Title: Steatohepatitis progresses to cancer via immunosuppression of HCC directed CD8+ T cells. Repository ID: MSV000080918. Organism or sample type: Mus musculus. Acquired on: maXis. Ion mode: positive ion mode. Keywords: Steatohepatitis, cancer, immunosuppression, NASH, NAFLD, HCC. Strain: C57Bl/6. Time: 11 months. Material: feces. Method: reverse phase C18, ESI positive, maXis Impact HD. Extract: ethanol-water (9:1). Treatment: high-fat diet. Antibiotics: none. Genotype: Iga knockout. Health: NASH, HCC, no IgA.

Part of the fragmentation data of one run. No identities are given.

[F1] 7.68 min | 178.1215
| Mass | RA |
| ---: | ---: |
| 103.0043 | 5 |
| 118.9967 | 9 |
| 119.0506 | 8 |
| 135.9140 | 7 |
| 149.0113 | 26 |
| 149.0555 | 7 |
| 157.0110 | 6 |
| 178.1208 | 100 |

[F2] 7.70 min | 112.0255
| Mass | RA |
| ---: | ---: |
| 87.9996 | 26 |
| 88.0233 | 16 |
| 93.0154 | 13 |
| 97.0061 | 53 |
| 97.0217 | 13 |
| 98.0164 | 16 |
| 99.0147 | 23 |
| 107.0131 | 14 |
| 110.0162 | 14 |
| 112.0259 | 100 |

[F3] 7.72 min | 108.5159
| Mass | RA |
| ---: | ---: |
| 87.0009 | 39 |
| 96.0065 | 27 |
| 96.5266 | 11 |
| 97.5127 | 7 |
| 98.5104 | 100 |
| 99.5159 | 11 |

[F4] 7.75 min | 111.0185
| Mass | RA |
| ---: | ---: |
| 79.0168 | 43 |
| 83.9947 | 33 |
| 87.0017 | 77 |
| 88.0015 | 39 |
| 88.9974 | 34 |
| 91.0315 | 40 |
| 97.0074 | 67 |
| 99.0104 | 100 |
| 100.0129 | 33 |
| 106.0148 | 33 |

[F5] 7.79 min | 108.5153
| Mass | RA |
| ---: | ---: |
| 87.0015 | 100 |
| 88.0026 | 29 |
| 96.0052 | 40 |
| 99.9447 | 17 |

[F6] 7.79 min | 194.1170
| Mass | RA |
| ---: | ---: |
| 80.9431 | 10 |
| 83.0817 | 10 |
| 100.9672 | 11 |
| 131.9273 | 8 |
| 135.0448 | 42 |
| 143.9723 | 8 |
| 153.0515 | 11 |
| 164.9794 | 10 |
| 169.9164 | 11 |
| 194.1155 | 100 |

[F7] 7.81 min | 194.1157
| Mass | RA |
| ---: | ---: |
| 131.0011 | 98 |
| 134.9996 | 38 |
| 135.0404 | 100 |
| 151.9894 | 56 |
| 152.9468 | 44 |
| 167.0209 | 60 |
| 167.0696 | 38 |
| 170.9638 | 48 |
| 177.0070 | 73 |
| 178.0879 | 79 |

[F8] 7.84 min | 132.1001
| Mass | RA |
| ---: | ---: |
| 86.0936 | 94 |
| 87.0950 | 4 |
| 98.0198 | 5 |
| 109.0127 | 7 |
| 115.9595 | 10 |
| 122.0170 | 7 |
| 127.9687 | 2 |
| 132.1001 | 100 |

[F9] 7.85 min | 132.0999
| Mass | RA |
| ---: | ---: |
| 86.0930 | 67 |
| 87.1006 | 3 |
| 89.0169 | 4 |
| 107.0233 | 5 |
| 112.0254 | 5 |
| 116.0956 | 6 |
| 132.1005 | 100 |

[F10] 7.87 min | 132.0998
| Mass | RA |
| ---: | ---: |
| 85.0808 | 4 |
| 86.0939 | 97 |
| 87.0546 | 3 |
| 87.0978 | 4 |
| 88.0091 | 3 |
| 92.9003 | 6 |
| 101.0079 | 5 |
| 120.9651 | 4 |
| 128.0324 | 4 |
| 132.0990 | 100 |

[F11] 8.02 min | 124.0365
| Mass | RA |
| ---: | ---: |
| 113.9610 | 4 |
| 115.9623 | 4 |
| 116.9670 | 5 |
| 124.0374 | 100 |

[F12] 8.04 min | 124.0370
| Mass | RA |
| ---: | ---: |
| 82.9264 | 3 |
| 117.9575 | 3 |
| 124.0358 | 100 |

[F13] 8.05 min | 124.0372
| Mass | RA |
| ---: | ---: |
| 80.0413 | 7 |
| 124.0368 | 100 |

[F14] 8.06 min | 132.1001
| Mass | RA |
| ---: | ---: |
| 86.0934 | 66 |
| 87.0390 | 4 |
| 87.0964 | 13 |
| 112.0317 | 13 |
| 115.9645 | 3 |
| 120.0177 | 5 |
| 121.0318 | 5 |
| 132.0999 | 100 |

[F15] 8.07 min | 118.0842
| Mass | RA |
| ---: | ---: |
| 76.9181 | 4 |
| 94.9412 | 4 |
| 118.0823 | 100 |

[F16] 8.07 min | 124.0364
| Mass | RA |
| ---: | ---: |
| 84.9577 | 3 |
| 99.9526 | 9 |
| 102.9637 | 6 |
| 112.9425 | 4 |
| 114.0156 | 8 |
| 115.9644 | 5 |
| 122.0221 | 4 |
| 124.0368 | 100 |

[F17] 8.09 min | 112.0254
| Mass | RA |
| ---: | ---: |
| 84.0137 | 28 |
| 88.0013 | 59 |
| 89.9464 | 27 |
| 93.0159 | 31 |
| 97.0048 | 21 |
| 100.0114 | 29 |
| 101.0135 | 37 |
| 106.0141 | 42 |
| 109.0164 | 63 |
| 112.0248 | 100 |

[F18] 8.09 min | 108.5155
| Mass | RA |
| ---: | ---: |
| 96.0117 | 100 |
| 96.0259 | 82 |
| 100.1167 | 64 |

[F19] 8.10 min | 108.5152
| Mass | RA |
| ---: | ---: |
| 86.0046 | 39 |
| 87.0009 | 100 |
| 97.0013 | 52 |
| 105.0273 | 39 |

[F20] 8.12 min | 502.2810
| Mass | RA |
| ---: | ---: |
| 397.2413 | 41 |
| 415.2525 | 29 |
| 433.2630 | 73 |
| 434.2677 | 36 |
| 451.2717 | 100 |
| 452.2804 | 20 |
| 469.2818 | 11 |
| 479.2751 | 62 |
| 480.2817 | 21 |
| 482.3720 | 11 |

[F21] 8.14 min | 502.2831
| Mass | RA |
| ---: | ---: |
| 321.2491 | 12 |
| 327.2877 | 18 |
| 397.2372 | 23 |
| 415.2449 | 22 |
| 433.2621 | 53 |
| 434.2737 | 18 |
| 451.2722 | 100 |
| 452.2781 | 13 |
| 479.2593 | 45 |
| 499.2787 | 12 |

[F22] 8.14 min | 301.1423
| Mass | RA |
| ---: | ---: |
| 97.0988 | 22 |
| 112.0255 | 100 |
| 116.9882 | 14 |
| 157.9747 | 13 |
| 252.9451 | 13 |
| 271.0669 | 15 |
| 272.1722 | 19 |
| 277.0057 | 14 |
| 277.1645 | 47 |
| 283.1805 | 13 |

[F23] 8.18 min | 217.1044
| Mass | RA |
| ---: | ---: |
| 130.9965 | 10 |
| 133.9243 | 11 |
| 151.9368 | 13 |
| 171.1165 | 15 |
| 174.9543 | 22 |
| 176.0693 | 11 |
| 192.9755 | 12 |
| 195.9809 | 11 |
| 200.1261 | 9 |
| 217.1042 | 100 |

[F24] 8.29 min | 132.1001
| Mass | RA |
| ---: | ---: |
| 86.0930 | 100 |
| 87.0963 | 5 |
| 90.9018 | 6 |
| 98.0008 | 3 |
| 109.0166 | 6 |
| 112.0245 | 7 |
| 121.0178 | 7 |
| 132.0993 | 93 |

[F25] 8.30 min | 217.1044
| Mass | RA |
| ---: | ---: |
| 125.0273 | 18 |
| 133.9686 | 11 |
| 143.9889 | 8 |
| 149.0450 | 16 |
| 176.9721 | 11 |
| 177.0036 | 13 |
| 194.9618 | 10 |
| 195.1057 | 23 |
| 202.9932 | 12 |
| 217.1030 | 100 |

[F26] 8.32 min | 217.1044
| Mass | RA |
| ---: | ---: |
| 74.9300 | 10 |
| 98.9722 | 9 |
| 130.9997 | 13 |
| 151.9338 | 10 |
| 174.9802 | 10 |
| 177.0064 | 13 |
| 195.0182 | 9 |
| 197.1198 | 12 |
| 200.1138 | 9 |
| 217.1020 | 100 |

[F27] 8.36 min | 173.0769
| Mass | RA |
| ---: | ---: |
| 113.9420 | 12 |
| 116.9620 | 9 |
| 131.0588 | 14 |
| 139.9791 | 11 |
| 148.0020 | 21 |
| 149.9402 | 23 |
| 150.0080 | 10 |
| 155.9715 | 8 |
| 167.9467 | 15 |
| 173.0795 | 100 |

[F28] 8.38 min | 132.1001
| Mass | RA |
| ---: | ---: |
| 86.0926 | 62 |
| 87.0964 | 7 |
| 90.9004 | 3 |
| 98.9692 | 3 |
| 111.0168 | 4 |
| 112.0271 | 12 |
| 113.9455 | 3 |
| 113.9614 | 4 |
| 120.0104 | 4 |
| 132.1012 | 100 |

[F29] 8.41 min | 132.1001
| Mass | RA |
| ---: | ---: |
| 86.0935 | 72 |
| 87.0943 | 10 |
| 93.0173 | 6 |
| 104.0073 | 5 |
| 113.9484 | 4 |
| 121.0343 | 6 |
| 121.9653 | 4 |
| 132.1004 | 100 |

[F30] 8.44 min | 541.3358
| Mass | RA |
| ---: | ---: |
| 164.9220 | 5 |
| 210.9210 | 5 |
| 214.0396 | 6 |
| 263.9289 | 6 |
| 273.1176 | 7 |
| 278.2159 | 6 |
| 296.6794 | 6 |
| 379.2802 | 6 |
| 499.5593 | 6 |
| 541.3365 | 100 |

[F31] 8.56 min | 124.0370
| Mass | RA |
| ---: | ---: |
| 80.0460 | 5 |
| 83.0626 | 9 |
| 90.9471 | 4 |
| 113.9589 | 5 |
| 124.0381 | 100 |

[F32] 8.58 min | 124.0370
| Mass | RA |
| ---: | ---: |
| 83.0545 | 5 |
| 108.9518 | 5 |
| 122.0194 | 5 |
| 122.0389 | 7 |
| 124.0363 | 100 |

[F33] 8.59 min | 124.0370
| Mass | RA |
| ---: | ---: |
| 80.0461 | 4 |
| 84.9596 | 2 |
| 106.0256 | 3 |
| 106.9140 | 6 |
| 115.9258 | 5 |
| 124.0378 | 100 |

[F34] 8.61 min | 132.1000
| Mass | RA |
| ---: | ---: |
| 86.0934 | 100 |
| 87.0960 | 13 |
| 108.0162 | 6 |
| 113.9594 | 11 |
| 132.1005 | 68 |

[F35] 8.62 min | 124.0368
| Mass | RA |
| ---: | ---: |
| 83.0609 | 5 |
| 84.0316 | 6 |
| 113.9607 | 12 |
| 115.9598 | 14 |
| 124.0379 | 100 |

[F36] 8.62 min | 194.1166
| Mass | RA |
| ---: | ---: |
| 86.9501 | 8 |
| 120.0786 | 24 |
| 130.9991 | 13 |
| 135.0222 | 13 |
| 135.0417 | 70 |
| 136.0459 | 11 |
| 149.0137 | 9 |
| 152.0755 | 10 |
| 171.9551 | 14 |
| 194.1133 | 100 |

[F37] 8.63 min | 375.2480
| Mass | RA |
| ---: | ---: |
| 84.0799 | 71 |
| 106.0633 | 95 |
| 125.0350 | 93 |
| 136.1165 | 81 |
| 149.0101 | 79 |
| 308.2180 | 79 |
| 311.3020 | 86 |
| 326.7845 | 100 |
| 329.0762 | 88 |
| 349.0452 | 74 |

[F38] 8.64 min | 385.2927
| Mass | RA |
| ---: | ---: |
| 81.0687 | 13 |
| 131.0875 | 14 |
| 135.1084 | 14 |
| 173.1287 | 13 |
| 262.0945 | 13 |
| 353.6585 | 16 |
| 362.4148 | 14 |
| 382.3050 | 13 |
| 383.1826 | 16 |
| 385.2906 | 100 |

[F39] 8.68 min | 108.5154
| Mass | RA |
| ---: | ---: |
| 77.9977 | 34 |
| 86.0014 | 36 |
| 87.0032 | 100 |
| 95.0151 | 31 |
| 96.0092 | 33 |
| 96.1222 | 25 |

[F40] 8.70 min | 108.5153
| Mass | RA |
| ---: | ---: |
| 77.9936 | 16 |
| 81.0440 | 9 |
| 87.0003 | 100 |
| 87.0724 | 25 |
| 90.9442 | 8 |
| 96.0080 | 38 |
| 99.9455 | 12 |

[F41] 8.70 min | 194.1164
| Mass | RA |
| ---: | ---: |
| 130.9964 | 19 |
| 135.0423 | 34 |
| 136.0452 | 5 |
| 138.0788 | 8 |
| 152.9011 | 5 |
| 159.1155 | 9 |
| 194.1151 | 100 |

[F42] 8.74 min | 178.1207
| Mass | RA |
| ---: | ---: |
| 97.9870 | 6 |
| 114.8801 | 10 |
| 119.0477 | 25 |
| 130.9982 | 12 |
| 150.0122 | 6 |
| 160.0822 | 8 |
| 162.0746 | 5 |
| 178.1193 | 100 |

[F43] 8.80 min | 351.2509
| Mass | RA |
| ---: | ---: |
| 141.1093 | 11 |
| 230.1207 | 10 |
| 257.2325 | 9 |
| 265.2616 | 10 |
| 304.1163 | 12 |
| 313.2098 | 13 |
| 330.2035 | 13 |
| 335.0705 | 9 |
| 349.1932 | 10 |
| 351.2485 | 100 |

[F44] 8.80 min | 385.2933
| Mass | RA |
| ---: | ---: |
| 117.0210 | 12 |
| 149.0012 | 9 |
| 161.0121 | 8 |
| 241.1161 | 9 |
| 260.1075 | 10 |
| 274.0710 | 14 |
| 333.2407 | 13 |
| 367.1020 | 12 |
| 374.3539 | 11 |
| 385.2910 | 100 |

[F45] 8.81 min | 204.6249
| Mass | RA |
| ---: | ---: |
| 81.0725 | 10 |
| 97.0662 | 13 |
| 131.0003 | 37 |
| 135.1142 | 11 |
| 144.9872 | 12 |
| 149.0071 | 18 |
| 150.0342 | 10 |
| 161.1337 | 10 |
| 193.1144 | 100 |
| 202.1208 | 39 |

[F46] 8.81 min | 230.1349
| Mass | RA |
| ---: | ---: |
| 112.0273 | 18 |
| 130.9997 | 12 |
| 149.0120 | 10 |
| 149.9954 | 8 |
| 198.1290 | 8 |
| 205.1214 | 8 |
| 209.1050 | 7 |
| 217.1254 | 8 |
| 223.0487 | 18 |
| 230.1354 | 100 |

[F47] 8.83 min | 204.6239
| Mass | RA |
| ---: | ---: |
| 79.0514 | 10 |
| 130.9976 | 14 |
| 149.0099 | 38 |
| 149.1290 | 8 |
| 167.0211 | 27 |
| 184.1097 | 22 |
| 190.0867 | 8 |
| 193.1164 | 100 |
| 195.1058 | 8 |
| 202.1129 | 18 |

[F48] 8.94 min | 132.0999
| Mass | RA |
| ---: | ---: |
| 85.0819 | 3 |
| 86.0556 | 5 |
| 86.0933 | 100 |
| 87.0963 | 4 |
| 90.9000 | 4 |
| 112.0254 | 8 |
| 132.1009 | 82 |

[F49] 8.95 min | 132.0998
| Mass | RA |
| ---: | ---: |
| 86.0925 | 100 |
| 89.0093 | 9 |
| 100.0107 | 5 |
| 102.0262 | 6 |
| 113.9606 | 5 |
| 115.9644 | 16 |
| 120.0196 | 5 |
| 132.0997 | 89 |

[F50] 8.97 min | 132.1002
| Mass | RA |
| ---: | ---: |
| 86.0933 | 100 |
| 87.0947 | 6 |
| 88.0010 | 8 |
| 89.0091 | 6 |
| 90.9004 | 8 |
| 97.0064 | 7 |
| 112.0266 | 10 |
| 115.9952 | 6 |
| 119.0435 | 5 |
| 132.1000 | 85 |

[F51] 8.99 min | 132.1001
| Mass | RA |
| ---: | ---: |
| 75.0252 | 6 |
| 86.0580 | 6 |
| 86.0930 | 100 |
| 87.0958 | 6 |
| 90.9011 | 4 |
| 111.0400 | 7 |
| 113.9646 | 10 |
| 132.1006 | 100 |

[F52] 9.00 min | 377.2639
| Mass | RA |
| ---: | ---: |
| 217.0305 | 10 |
| 217.1151 | 11 |
| 224.0575 | 10 |
| 246.2392 | 12 |
| 330.1950 | 11 |
| 337.2014 | 18 |
| 357.8763 | 13 |
| 374.7545 | 16 |
| 375.2549 | 20 |
| 377.2656 | 100 |

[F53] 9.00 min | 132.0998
| Mass | RA |
| ---: | ---: |
| 86.0496 | 6 |
| 86.0935 | 100 |
| 92.9836 | 3 |
| 94.9413 | 4 |
| 132.1009 | 77 |

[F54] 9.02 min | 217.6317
| Mass | RA |
| ---: | ---: |
| 95.0826 | 9 |
| 130.9992 | 14 |
| 137.0178 | 11 |
| 149.0105 | 94 |
| 161.1335 | 12 |
| 167.0216 | 25 |
| 197.1197 | 36 |
| 199.1159 | 8 |
| 206.1227 | 100 |
| 207.1267 | 16 |

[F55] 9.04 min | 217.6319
| Mass | RA |
| ---: | ---: |
| 130.9991 | 52 |
| 137.1282 | 9 |
| 140.0729 | 7 |
| 149.0107 | 70 |
| 167.0191 | 31 |
| 175.1453 | 7 |
| 185.0347 | 8 |
| 197.1180 | 91 |
| 198.1257 | 7 |
| 206.1224 | 100 |

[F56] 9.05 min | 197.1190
| Mass | RA |
| ---: | ---: |
| 81.0665 | 35 |
| 97.0973 | 9 |
| 98.9734 | 10 |
| 107.0833 | 10 |
| 130.9978 | 42 |
| 149.0099 | 100 |
| 161.1302 | 13 |
| 167.0210 | 39 |
| 175.1460 | 13 |
| 197.1204 | 17 |

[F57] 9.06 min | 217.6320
| Mass | RA |
| ---: | ---: |
| 81.0665 | 18 |
| 95.0825 | 23 |
| 131.0001 | 83 |
| 149.0110 | 79 |
| 150.0043 | 14 |
| 167.0210 | 44 |
| 190.1982 | 16 |
| 197.1192 | 99 |
| 206.1234 | 100 |
| 215.1296 | 14 |

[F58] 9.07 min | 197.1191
| Mass | RA |
| ---: | ---: |
| 95.0811 | 27 |
| 123.1116 | 13 |
| 130.9992 | 90 |
| 136.0480 | 11 |
| 148.9840 | 12 |
| 149.0103 | 100 |
| 149.1243 | 10 |
| 153.1174 | 12 |
| 167.0185 | 39 |
| 197.1184 | 34 |

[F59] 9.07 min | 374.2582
| Mass | RA |
| ---: | ---: |
| 81.0671 | 8 |
| 112.0269 | 9 |
| 131.0017 | 12 |
| 149.0109 | 19 |
| 206.1259 | 9 |
| 223.0461 | 5 |
| 263.2360 | 14 |
| 319.2019 | 6 |
| 337.2016 | 27 |
| 374.2568 | 100 |

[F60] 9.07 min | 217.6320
| Mass | RA |
| ---: | ---: |
| 81.0644 | 17 |
| 95.0835 | 14 |
| 109.0965 | 11 |
| 123.1140 | 9 |
| 131.0005 | 30 |
| 149.0095 | 55 |
| 163.1467 | 11 |
| 167.0208 | 42 |
| 197.1194 | 59 |
| 206.1231 | 100 |

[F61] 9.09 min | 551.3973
| Mass | RA |
| ---: | ---: |
| 197.1150 | 6 |
| 206.1194 | 7 |
| 243.1389 | 11 |
| 337.2018 | 14 |
| 371.2225 | 7 |
| 374.2603 | 100 |
| 374.7579 | 89 |
| 375.2599 | 28 |
| 393.2322 | 6 |
| 551.3954 | 13 |

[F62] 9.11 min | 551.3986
| Mass | RA |
| ---: | ---: |
| 81.0687 | 7 |
| 130.9993 | 14 |
| 197.1188 | 23 |
| 206.1187 | 6 |
| 243.1433 | 10 |
| 337.2016 | 16 |
| 371.2297 | 6 |
| 374.2580 | 100 |
| 374.7590 | 31 |
| 375.2623 | 16 |

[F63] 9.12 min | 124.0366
| Mass | RA |
| ---: | ---: |
| 78.0276 | 7 |
| 78.0475 | 8 |
| 99.9348 | 7 |
| 107.0585 | 3 |
| 115.9657 | 10 |
| 124.0372 | 100 |

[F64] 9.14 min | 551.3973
| Mass | RA |
| ---: | ---: |
| 197.1184 | 9 |
| 206.1240 | 8 |
| 243.1451 | 11 |
| 319.1956 | 4 |
| 337.2033 | 21 |
| 338.2114 | 4 |
| 374.2583 | 100 |
| 374.7592 | 45 |
| 375.2616 | 11 |
| 551.3949 | 14 |

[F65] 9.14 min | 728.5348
| Mass | RA |
| ---: | ---: |
| 243.1413 | 4 |
| 337.2044 | 7 |
| 374.2575 | 39 |
| 374.7606 | 15 |
| 375.2580 | 6 |
| 377.2659 | 100 |
| 378.2687 | 16 |
| 551.3970 | 19 |
| 551.9001 | 12 |
| 552.4015 | 6 |

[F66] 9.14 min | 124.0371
| Mass | RA |
| ---: | ---: |
| 90.9413 | 6 |
| 96.0417 | 4 |
| 113.9592 | 6 |
| 124.0369 | 100 |

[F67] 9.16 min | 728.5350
| Mass | RA |
| ---: | ---: |
| 319.1945 | 4 |
| 337.2058 | 9 |
| 374.2591 | 46 |
| 374.7598 | 20 |
| 375.2632 | 6 |
| 377.2665 | 100 |
| 378.2696 | 17 |
| 551.3995 | 22 |
| 551.8990 | 14 |
| 552.3981 | 5 |

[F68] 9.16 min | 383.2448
| Mass | RA |
| ---: | ---: |
| 95.0843 | 22 |
| 123.1157 | 25 |
| 161.1298 | 20 |
| 197.1218 | 21 |
| 245.2304 | 44 |
| 263.2360 | 100 |
| 335.1678 | 81 |
| 336.1691 | 38 |
| 337.2736 | 30 |
| 381.3322 | 21 |

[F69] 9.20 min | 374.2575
| Mass | RA |
| ---: | ---: |
| 130.9963 | 7 |
| 149.0117 | 6 |
| 197.1193 | 5 |
| 206.1231 | 4 |
| 263.2361 | 8 |
| 319.1972 | 9 |
| 337.2061 | 26 |
| 338.2055 | 8 |
| 355.2195 | 5 |
| 374.2581 | 100 |

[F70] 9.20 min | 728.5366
| Mass | RA |
| ---: | ---: |
| 197.1187 | 3 |
| 319.1935 | 4 |
| 337.2036 | 9 |
| 374.2585 | 40 |
| 374.7617 | 18 |
| 377.2661 | 100 |
| 378.2711 | 15 |
| 551.3982 | 19 |
| 551.8989 | 13 |
| 552.3976 | 6 |

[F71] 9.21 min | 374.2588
| Mass | RA |
| ---: | ---: |
| 81.0671 | 11 |
| 95.0828 | 9 |
| 131.0000 | 13 |
| 149.0108 | 11 |
| 197.1177 | 10 |
| 263.2383 | 14 |
| 319.1957 | 14 |
| 337.2036 | 44 |
| 355.2194 | 7 |
| 374.2594 | 100 |

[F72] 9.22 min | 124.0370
| Mass | RA |
| ---: | ---: |
| 79.0526 | 5 |
| 95.0572 | 7 |
| 115.9613 | 5 |
| 116.9700 | 4 |
| 124.0359 | 100 |

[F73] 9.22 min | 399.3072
| Mass | RA |
| ---: | ---: |
| 184.0753 | 6 |
| 197.1319 | 5 |
| 219.1496 | 6 |
| 245.1228 | 8 |
| 331.9712 | 5 |
| 335.7177 | 6 |
| 339.2040 | 6 |
| 358.3893 | 6 |
| 380.3283 | 5 |
| 399.3046 | 100 |

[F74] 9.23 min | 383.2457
| Mass | RA |
| ---: | ---: |
| 109.0985 | 23 |
| 181.0490 | 21 |
| 245.2255 | 26 |
| 263.2371 | 55 |
| 331.1442 | 21 |
| 334.1751 | 20 |
| 335.1670 | 100 |
| 337.2670 | 31 |
| 338.7538 | 20 |
| 381.2352 | 22 |

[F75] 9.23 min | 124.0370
| Mass | RA |
| ---: | ---: |
| 84.0405 | 5 |
| 113.9624 | 5 |
| 115.9609 | 6 |
| 122.0210 | 5 |
| 124.0386 | 100 |

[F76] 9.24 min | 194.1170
| Mass | RA |
| ---: | ---: |
| 107.9601 | 9 |
| 135.0434 | 19 |
| 172.9787 | 5 |
| 194.1145 | 100 |

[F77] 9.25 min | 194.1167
| Mass | RA |
| ---: | ---: |
| 133.0828 | 10 |
| 135.0446 | 18 |
| 146.9708 | 8 |
| 153.1268 | 6 |
| 170.9544 | 6 |
| 177.0676 | 11 |
| 194.1148 | 100 |

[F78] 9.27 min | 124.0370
| Mass | RA |
| ---: | ---: |
| 102.9536 | 5 |
| 102.9667 | 7 |
| 107.0651 | 9 |
| 113.9625 | 6 |
| 115.9694 | 10 |
| 116.9680 | 8 |
| 124.0382 | 100 |

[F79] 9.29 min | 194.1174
| Mass | RA |
| ---: | ---: |
| 135.0420 | 24 |
| 135.1240 | 5 |
| 135.1575 | 6 |
| 153.0733 | 11 |
| 166.9883 | 12 |
| 194.1157 | 100 |

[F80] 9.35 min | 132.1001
| Mass | RA |
| ---: | ---: |
| 86.0935 | 85 |
| 98.0150 | 5 |
| 100.0139 | 4 |
| 108.9852 | 2 |
| 111.0170 | 6 |
| 122.0142 | 5 |
| 132.1000 | 100 |

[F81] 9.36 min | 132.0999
| Mass | RA |
| ---: | ---: |
| 86.0930 | 89 |
| 87.0237 | 5 |
| 87.0969 | 16 |
| 88.0049 | 6 |
| 98.0160 | 7 |
| 111.0025 | 7 |
| 112.0263 | 11 |
| 114.0579 | 4 |
| 118.0324 | 8 |
| 132.0993 | 100 |

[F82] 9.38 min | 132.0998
| Mass | RA |
| ---: | ---: |
| 86.0939 | 100 |
| 87.0968 | 5 |
| 97.0048 | 6 |
| 109.0133 | 4 |
| 112.0232 | 13 |
| 115.9587 | 4 |
| 121.0284 | 3 |
| 121.9630 | 7 |
| 132.0997 | 71 |

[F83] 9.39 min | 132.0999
| Mass | RA |
| ---: | ---: |
| 86.0928 | 65 |
| 97.0076 | 4 |
| 110.0122 | 7 |
| 111.0162 | 5 |
| 112.0253 | 10 |
| 113.9601 | 14 |
| 115.9639 | 10 |
| 121.9632 | 5 |
| 132.1006 | 100 |

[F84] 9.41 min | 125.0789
| Mass | RA |
| ---: | ---: |
| 83.0581 | 24 |
| 84.0776 | 34 |
| 84.9554 | 100 |
| 97.0728 | 27 |
| 115.9638 | 56 |
| 116.9706 | 19 |
| 117.9538 | 19 |

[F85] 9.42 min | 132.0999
| Mass | RA |
| ---: | ---: |
| 86.0942 | 77 |
| 86.9538 | 7 |
| 87.0987 | 14 |
| 98.9715 | 6 |
| 99.0160 | 8 |
| 101.0452 | 6 |
| 106.0171 | 10 |
| 111.0161 | 7 |
| 112.9415 | 6 |
| 132.0991 | 100 |

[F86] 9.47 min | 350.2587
| Mass | RA |
| ---: | ---: |
| 81.0671 | 11 |
| 93.0687 | 10 |
| 112.0249 | 25 |
| 121.0331 | 23 |
| 223.0449 | 36 |
| 290.0963 | 11 |
| 328.2714 | 12 |
| 331.2152 | 21 |
| 340.2592 | 14 |
| 350.2609 | 100 |

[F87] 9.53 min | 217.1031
| Mass | RA |
| ---: | ---: |
| 79.0505 | 9 |
| 80.9420 | 12 |
| 107.9318 | 8 |
| 133.9239 | 9 |
| 151.9449 | 11 |
| 174.9513 | 24 |
| 194.9853 | 10 |
| 195.0219 | 8 |
| 203.1288 | 10 |
| 217.1047 | 100 |

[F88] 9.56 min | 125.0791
| Mass | RA |
| ---: | ---: |
| 83.0574 | 100 |
| 107.0031 | 61 |
| 115.9631 | 82 |
| 116.9700 | 71 |
| 120.9794 | 50 |

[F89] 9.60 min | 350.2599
| Mass | RA |
| ---: | ---: |
| 95.0849 | 7 |
| 121.0365 | 10 |
| 167.0206 | 8 |
| 223.0487 | 20 |
| 239.2439 | 8 |
| 313.2042 | 8 |
| 313.2729 | 8 |
| 326.1631 | 10 |
| 331.2126 | 29 |
| 350.2580 | 100 |

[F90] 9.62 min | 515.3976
| Mass | RA |
| ---: | ---: |
| 223.0458 | 8 |
| 231.1441 | 17 |
| 313.2040 | 12 |
| 331.2139 | 11 |
| 350.2588 | 100 |
| 350.7617 | 30 |
| 351.2577 | 14 |
| 387.2404 | 8 |
| 513.3631 | 7 |
| 515.3972 | 22 |

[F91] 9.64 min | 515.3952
| Mass | RA |
| ---: | ---: |
| 130.9997 | 4 |
| 223.0471 | 8 |
| 231.1429 | 9 |
| 313.2077 | 4 |
| 331.2133 | 8 |
| 350.2584 | 100 |
| 350.7608 | 52 |
| 351.2640 | 7 |
| 513.3557 | 14 |
| 515.3964 | 27 |

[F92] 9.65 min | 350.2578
| Mass | RA |
| ---: | ---: |
| 83.0831 | 9 |
| 85.1023 | 7 |
| 112.0265 | 10 |
| 131.0001 | 14 |
| 167.0243 | 8 |
| 248.9157 | 6 |
| 295.1888 | 15 |
| 313.2027 | 11 |
| 331.2127 | 42 |
| 350.2601 | 100 |

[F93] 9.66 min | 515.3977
| Mass | RA |
| ---: | ---: |
| 231.1405 | 24 |
| 313.2021 | 10 |
| 331.2156 | 22 |
| 350.2567 | 100 |
| 350.7587 | 46 |
| 359.2674 | 10 |
| 387.2444 | 8 |
| 405.2515 | 9 |
| 513.3626 | 10 |
| 515.3983 | 40 |

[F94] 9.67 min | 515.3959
| Mass | RA |
| ---: | ---: |
| 142.0247 | 13 |
| 313.2176 | 8 |
| 331.2155 | 20 |
| 350.1970 | 7 |
| 350.2564 | 100 |
| 350.7585 | 40 |
| 351.2594 | 13 |
| 387.2426 | 17 |
| 513.3522 | 35 |
| 515.3959 | 21 |

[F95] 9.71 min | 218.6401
| Mass | RA |
| ---: | ---: |
| 83.0853 | 9 |
| 97.0681 | 12 |
| 125.1295 | 8 |
| 131.0013 | 36 |
| 135.1154 | 17 |
| 149.0118 | 45 |
| 167.0196 | 19 |
| 207.1324 | 100 |
| 216.1361 | 28 |
| 217.1044 | 22 |

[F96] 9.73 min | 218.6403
| Mass | RA |
| ---: | ---: |
| 131.0008 | 67 |
| 135.1165 | 12 |
| 149.0099 | 58 |
| 149.1311 | 20 |
| 167.0027 | 11 |
| 167.0221 | 34 |
| 189.9830 | 15 |
| 207.1316 | 100 |
| 216.1369 | 17 |
| 217.1019 | 49 |

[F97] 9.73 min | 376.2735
| Mass | RA |
| ---: | ---: |
| 112.0257 | 20 |
| 130.9991 | 14 |
| 149.0107 | 6 |
| 223.0485 | 9 |
| 244.1487 | 6 |
| 321.2083 | 6 |
| 339.2173 | 21 |
| 340.2296 | 7 |
| 357.2262 | 10 |
| 376.2738 | 100 |

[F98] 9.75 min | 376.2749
| Mass | RA |
| ---: | ---: |
| 95.0840 | 4 |
| 112.0255 | 13 |
| 121.0297 | 7 |
| 131.0002 | 9 |
| 223.0455 | 16 |
| 321.2096 | 7 |
| 339.2224 | 20 |
| 340.2245 | 9 |
| 357.2357 | 8 |
| 376.2729 | 100 |

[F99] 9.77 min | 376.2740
| Mass | RA |
| ---: | ---: |
| 97.0966 | 4 |
| 112.0255 | 14 |
| 130.9983 | 5 |
| 223.0410 | 9 |
| 244.1484 | 7 |
| 247.2411 | 4 |
| 321.2114 | 5 |
| 339.2195 | 20 |
| 357.2279 | 4 |
| 376.2735 | 100 |

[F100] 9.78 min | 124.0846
| Mass | RA |
| ---: | ---: |
| 80.0477 | 7 |
| 115.9629 | 7 |
| 124.0851 | 100 |
